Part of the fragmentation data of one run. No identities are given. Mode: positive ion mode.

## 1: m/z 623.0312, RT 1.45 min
strong (>30%): 393.9713 477.9903 540.0073 558.0172 623.0312
medium (5-30%): 125.9910 289.9433 290.9265 331.9543 351.9579 413.9762 415.9719 455.9873 475.9934

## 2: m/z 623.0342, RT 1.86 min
strong (>30%): 393.9709 477.9880 540.0065 623.0312
medium (5-30%): 125.9913 289.9444 290.9268 331.9532 351.9578 413.9798 415.9742 455.9870 475.9954 541.0103 558.0154

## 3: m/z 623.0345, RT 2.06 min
strong (>30%): 393.9708 477.9897 540.0063 623.0334
medium (5-30%): 269.9376 287.9456 289.9413 290.9272 311.9453 331.9535 351.9586 413.9766 415.9729 455.9868 475.9959 541.0115 558.0172

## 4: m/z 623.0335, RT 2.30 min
strong (>30%): 393.9698 477.9914 540.0061 558.0154 623.0319
medium (5-30%): 125.9917 269.9383 289.9425 290.9268 331.9534 351.9596 413.9771 415.9731 455.9896 475.9911 541.0099

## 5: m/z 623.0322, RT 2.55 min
strong (>30%): 393.9705 475.9953 477.9884 540.0075 623.0315
medium (5-30%): 125.9914 269.9366 274.9322 287.9483 289.9420 290.9282 331.9544 351.9618 413.9762 415.9713 455.9884 558.0187

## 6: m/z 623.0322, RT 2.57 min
strong (>30%): 393.9714 413.9785 475.9940 477.9911 540.0069 623.0316
medium (5-30%): 125.9914 267.9421 269.9355 287.9491 289.9437 290.9280 331.9530 351.9606 415.9709 455.9864 457.9830 558.0176

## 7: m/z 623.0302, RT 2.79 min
strong (>30%): 393.9717 475.9935 477.9894 540.0068 623.0319
medium (5-30%): 125.9914 269.9365 287.9492 289.9443 331.9542 333.9513 351.9594 413.9772 415.9739 455.9873 558.0182

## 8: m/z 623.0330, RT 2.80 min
strong (>30%): 393.9700 475.9947 477.9883 540.0070 558.0182 623.0317
medium (5-30%): 289.9430 290.9290 291.9377 331.9551 351.9628 413.9763 415.9760 455.9867

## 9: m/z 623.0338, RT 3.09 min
strong (>30%): 393.9700 475.9925 477.9904 540.0060 558.0169 623.0325
medium (5-30%): 125.9912 287.9478 289.9433 290.9300 331.9544 351.9593 413.9767 415.9737 455.9884

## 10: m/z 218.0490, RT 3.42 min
strong (>30%): 171.0402 200.0379 218.0489
medium (5-30%): 115.0303 142.0415 172.0405
weak (<5%): 173.0362

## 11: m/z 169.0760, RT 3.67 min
strong (>30%): 169.0762
medium (5-30%): 115.0538

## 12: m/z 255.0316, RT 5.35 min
strong (>30%): 130.0670 176.0350 191.0630 226.0345
medium (5-30%): 103.0193 118.0394 119.0464 131.0752 147.0376 162.0640 164.0351 177.0462 179.0578 180.0662 182.0127 195.9962 197.0004 197.0361 206.0455 212.0232 220.0622 224.0384 225.9980
weak (<5%): 117.0326 207.0543 227.0425 241.0212

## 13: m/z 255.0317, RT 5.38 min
strong (>30%): 130.0670 176.0354 226.0344
medium (5-30%): 103.0193 118.0389 119.0455 131.0748 147.0378 162.0646 164.0359 177.0444 179.0587 180.0666 182.0119 191.0629 197.0006 197.0365 224.0384 225.9983
weak (<5%): 148.0446 166.9894 225.0321 227.0394

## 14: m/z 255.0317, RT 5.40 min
strong (>30%): 130.0670 176.0352 226.0341
medium (5-30%): 103.0196 118.0386 119.0478 131.0746 147.0374 162.0630 164.0349 177.0438 179.0589 180.0667 191.0623 197.0006 224.0376 225.9968
weak (<5%): 129.0278 182.0126 195.9966 197.0368 206.0458 225.0326 241.0219

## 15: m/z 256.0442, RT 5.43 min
strong (>30%): 130.0672 176.0349 226.0336
medium (5-30%): 103.0203 119.0492 131.0754 147.0367 162.0632 165.0198 179.0594 180.0662 191.0634 197.0023 225.9976 240.0137 256.0443

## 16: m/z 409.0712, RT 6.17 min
strong (>30%): 136.0613 274.0174
medium (5-30%): 137.0605 209.0358 223.0103 238.0338 258.9951

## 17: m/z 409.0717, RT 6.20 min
strong (>30%): 136.0613 274.0175
medium (5-30%): 137.0613 209.0360 223.0112 238.0340 258.9937
weak (<5%): 272.0222

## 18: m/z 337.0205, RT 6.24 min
strong (>30%): 256.9788 290.0131 319.0118
medium (5-30%): 88.0758 176.0360 208.9951 210.0039 212.9564 222.0032 223.0117 225.0265 235.0899 254.9829 255.9720 257.9865 272.0016 274.9893 279.1166 288.0162 317.0160 337.0222
weak (<5%): 70.0651 100.0749 224.0202 280.1223

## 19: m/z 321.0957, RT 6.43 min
strong (>30%): 189.0999 218.0990 274.0886 321.0955
medium (5-30%): 139.0477 160.1020 171.0896 200.0877 217.0950 245.0896 246.0936 272.0962 273.1054 275.0922
weak (<5%): 228.0825 242.0901 271.0894

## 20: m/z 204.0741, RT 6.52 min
strong (>30%): 204.0746
medium (5-30%): 118.0637 119.0669 147.0811 175.0768
weak (<5%): 146.0751 176.0805

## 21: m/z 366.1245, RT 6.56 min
strong (>30%): 334.0234 349.0473
medium (5-30%): 130.0647 347.0515 348.0485 366.1273

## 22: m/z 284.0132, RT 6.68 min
strong (>30%): 284.0135
medium (5-30%): 179.0174 190.9963 192.0039 193.0114 202.0419 204.0282 206.0201 207.0265 208.0147 219.9997 225.9718 226.9797 235.0221 236.0118 239.9872 240.9949 242.0023 250.9795 282.0177
weak (<5%): 176.0639 177.0202 195.0077 234.0158 251.0322 266.0052 268.9904

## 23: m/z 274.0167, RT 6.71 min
strong (>30%): 209.0355 223.0105 238.0338 243.9708 258.9945 274.0174
medium (5-30%): 96.0703 130.0382 131.0460 144.0494 145.0617 159.0363 165.0137 180.0374 193.0049 194.0123 195.0194 207.0392 210.0032 214.9720 221.0149 222.0033 224.0180 225.0256 236.0385 241.9751 257.9862 272.0217

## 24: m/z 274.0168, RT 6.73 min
strong (>30%): 209.0358 223.0105 238.0341 243.9707 258.9945 274.0176
medium (5-30%): 85.0466 96.0705 130.0383 131.0460 132.0534 145.0615 159.0366 165.0138 166.0219 180.0377 193.0059 194.0119 195.0204 207.0404 210.0025 214.9717 222.0044 224.0181 225.0261 241.9752 257.9871 272.0217

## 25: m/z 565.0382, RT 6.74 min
strong (>30%): 274.0180
medium (5-30%): 209.0358 223.0106 238.0340 258.9945 272.0219

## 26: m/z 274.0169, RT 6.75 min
strong (>30%): 209.0357 223.0106 238.0342 243.9708 274.0177
medium (5-30%): 85.0463 96.0706 130.0381 131.0458 132.0533 145.0619 159.0368 165.0137 180.0377 193.0047 194.0124 195.0202 207.0408 210.0032 214.9730 222.0048 224.0186 225.0264 241.9754 257.9878 258.9941 272.0214
weak (<5%): 236.0387

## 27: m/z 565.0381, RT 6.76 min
strong (>30%): 274.0178
medium (5-30%): 209.0359 223.0107 238.0342 258.9943 272.0222
weak (<5%): 284.0141

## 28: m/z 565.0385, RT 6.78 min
strong (>30%): 274.0171
medium (5-30%): 209.0355 223.0107 238.0346 242.0028 258.9945 272.0222 284.0139

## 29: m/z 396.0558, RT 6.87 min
strong (>30%): 335.0326 349.0479 396.0565
medium (5-30%): 314.1056 321.0563 334.0236 336.0430 348.0660 350.0549 394.0616
weak (<5%): 277.0339 292.0593 364.0572

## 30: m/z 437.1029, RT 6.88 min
strong (>30%): 164.0922
medium (5-30%): 165.0916 209.0367 223.0109 238.0344 258.9935 274.0180 437.1026

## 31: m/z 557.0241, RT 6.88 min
strong (>30%): 274.0173
medium (5-30%): 203.0152 209.0360 223.0103 231.0113 238.0338 258.9944 266.9935 272.0209

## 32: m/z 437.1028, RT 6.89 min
strong (>30%): 164.0926
medium (5-30%): 165.0916 166.0872 209.0361 223.0103 238.0336 258.9932 274.0176 437.1012

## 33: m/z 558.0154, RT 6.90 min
strong (>30%): 266.9939 274.0176
medium (5-30%): 203.0157 209.0362 223.0103 231.0104 238.0334 258.9937 267.9976 272.0219
weak (<5%): 251.9706 264.9970

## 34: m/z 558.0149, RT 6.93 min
strong (>30%): 209.0357 266.9942 274.0177
medium (5-30%): 203.0159 215.9883 223.0104 231.0107 238.0338 258.9935 267.9982 272.0219
weak (<5%): 264.9985

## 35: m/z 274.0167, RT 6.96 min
strong (>30%): 194.0123 209.0356 223.0104 238.0338 243.9706 258.9942 274.0174
medium (5-30%): 85.0466 96.0705 130.0383 131.0459 132.0535 144.0448 145.0618 159.0360 165.0135 166.0211 180.0373 193.0052 195.0205 210.0025 214.9722 222.0044 224.0179 225.0255 241.9757 257.9877 272.0221

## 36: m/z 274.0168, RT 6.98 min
strong (>30%): 131.0460 194.0128 209.0357 223.0105 238.0335 243.9709 258.9939 274.0171
medium (5-30%): 96.0709 105.0329 130.0388 132.0539 144.0447 145.0621 149.0229 159.0361 165.0143 180.0378 193.0038 195.0210 210.0033 214.9721 222.0048 224.0181 225.0268 241.9762 257.9872 272.0226

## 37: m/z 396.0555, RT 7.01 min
strong (>30%): 349.0482 396.0560
medium (5-30%): 286.0810 314.1051 321.0574 334.0249 335.0334 336.0432 347.0561 350.0549
weak (<5%): 299.0496 307.0419 314.0715 320.0509 394.0608

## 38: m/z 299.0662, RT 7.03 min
strong (>30%): 281.0567 299.0674
medium (5-30%): 147.0540 176.0518 217.0836 220.0696 221.0755 237.0376 246.0799 249.0674 250.0755 282.0590
weak (<5%): 194.0612 256.0480

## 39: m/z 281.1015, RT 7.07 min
strong (>30%): 156.0461 174.0570 234.0932
medium (5-30%): 105.0328 127.0478 128.0513 185.0444 203.0551 263.0916 281.1020
weak (<5%): 235.0966

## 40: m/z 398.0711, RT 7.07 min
strong (>30%): 314.1049 398.0717
medium (5-30%): 335.0350 336.0440 349.0464 366.0442 396.0559
weak (<5%): 285.1073

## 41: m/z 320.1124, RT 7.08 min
strong (>30%): 144.0437 185.0447 203.0549 320.1129
medium (5-30%): 99.0531 156.0458
weak (<5%): 127.0477 128.0510 173.0803

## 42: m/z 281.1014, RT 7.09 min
strong (>30%): 156.0463 174.0569 234.0932
medium (5-30%): 105.0332 127.0481 128.0513 235.0968 263.0915 281.1021

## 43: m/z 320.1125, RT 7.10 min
strong (>30%): 144.0439 185.0449 203.0552 320.1132
medium (5-30%): 156.0472 202.0510
weak (<5%): 99.0539 127.0477 128.0508 145.0460

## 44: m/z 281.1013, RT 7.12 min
strong (>30%): 156.0461 174.0565 234.0930
medium (5-30%): 127.0478 128.0509 263.0915
weak (<5%): 235.0968

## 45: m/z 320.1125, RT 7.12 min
strong (>30%): 144.0439 185.0446 203.0553 320.1127
medium (5-30%): 99.0532 128.0509 156.0465

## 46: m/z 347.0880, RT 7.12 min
strong (>30%): 300.0800 329.0786 347.0891
medium (5-30%): 236.1078 271.0820 298.0792 299.0767 318.0919
weak (<5%): 166.0780

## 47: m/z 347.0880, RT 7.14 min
strong (>30%): 300.0801 329.0783 347.0895
medium (5-30%): 166.0774 236.1082 271.0825 298.0829 299.0778 318.0905
weak (<5%): 190.0313 290.0827

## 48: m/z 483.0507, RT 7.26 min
strong (>30%): 402.0380 433.0518 483.0500
medium (5-30%): 302.0756 305.0313 307.0454 322.0298 334.0277 335.0383 336.0456 337.0527 349.0542 350.0600 352.0379 355.0317 369.0053 370.0143 372.0277 382.0076 384.0276 385.0358 400.0226 401.0366 403.0446 415.0410 416.0485 431.0568
weak (<5%): 348.0410

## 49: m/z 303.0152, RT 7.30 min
strong (>30%): 209.0356 223.0107 274.0172
medium (5-30%): 130.0387 131.0461 145.0619 180.0376 194.0125 210.0027 224.0177 225.0258 238.0340 243.9711 258.9942 272.0222
weak (<5%): 159.0363 165.0144 229.9959

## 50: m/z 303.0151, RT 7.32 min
strong (>30%): 209.0359 223.0109 274.0175
medium (5-30%): 130.0385 131.0459 145.0615 165.0145 180.0376 194.0120 210.0024 224.0175 225.0271 238.0338 243.9703 258.9937 272.0217
weak (<5%): 159.0365 195.0199 229.9956 257.9876

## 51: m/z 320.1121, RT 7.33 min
strong (>30%): 144.0437 156.0461 185.0445 203.0553 209.0357 223.0104 274.0175 320.1129
medium (5-30%): 127.0474 128.0514 130.0387 131.0460 174.0570 180.0376 194.0123 224.0183 238.0340 243.9714 258.9941 272.0220 302.1014 303.0150

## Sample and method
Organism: Burkholderia cenocepacia
Instrument: impact II
Preparation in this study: Cultures extracted with ethyl acetate or C18 SPE; extracts analysed by UPLC-HRMS/MS on a Bruker impact II in positive mode.
Strain: J2315
Genotype: wild type
Medium: M9 minimal medium
Method: positive mode, impact II
Extract: ethyl acetate
Project: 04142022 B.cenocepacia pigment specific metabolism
